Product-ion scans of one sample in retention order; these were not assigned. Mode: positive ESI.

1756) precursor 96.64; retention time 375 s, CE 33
95.89 100
96.93 48

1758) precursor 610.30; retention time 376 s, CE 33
245.39 2
263.27 7
267.12 4
313.36 100
331.28 3
337.39 59
355.15 24
575.68 74
591.58 3
593.45 21

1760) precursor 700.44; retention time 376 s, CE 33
357.38 6
429.34 13
430.42 2
680.89 6
681.67 11
682.75 9
683.42 100

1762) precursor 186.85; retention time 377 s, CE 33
87.94 5
112.90 2
114.07 2
122.96 5
140.06 3
142.01 2
143.11 3
143.98 2
150.17 3
151.04 11
153.84 22
154.95 43
158.00 2
159.16 4
168.31 27
169.06 100
170.05 10
172.84 3
187.02 3

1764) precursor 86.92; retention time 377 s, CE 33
85.93 4
86.89 100

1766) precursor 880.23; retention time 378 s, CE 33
248.91 4
287.06 14
304.90 5
541.51 4
575.74 16
577.68 16
579.63 19
592.95 4
594.77 6
596.28 7
597.46 12
601.04 16
601.74 100
602.73 43
603.80 4
605.16 9
606.10 4
607.85 8
618.85 13
619.82 20
623.71 4
641.72 3
716.37 4
735.15 7
791.82 4
810.84 3
814.75 4
827.29 3
833.13 13
834.20 14
846.99 4
858.50 3
859.33 10
860.77 22
861.44 43
862.39 6

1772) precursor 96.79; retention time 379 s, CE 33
69.04 1
96.97 100

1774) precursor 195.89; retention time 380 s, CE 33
163.17 17
163.89 100
177.13 4
178.04 4
181.32 2
181.97 3

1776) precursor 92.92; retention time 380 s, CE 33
60.79 5
61.95 1
93.00 100

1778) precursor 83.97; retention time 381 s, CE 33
83.88 100

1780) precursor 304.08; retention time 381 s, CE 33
199.17 18
270.86 4
272.00 3
285.25 4
286.05 9
286.81 100

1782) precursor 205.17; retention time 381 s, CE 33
149.10 3
158.97 3
168.90 8
169.97 27
172.99 3
174.00 3
186.07 50
187.02 100
187.87 7

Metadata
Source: Nicotiana tabacum
Strain: White Burley
Material: leaf
Method: LC-MS positive ion mode, Thermo LTQ
Study: M-CMV infected Nicotiana tabacum
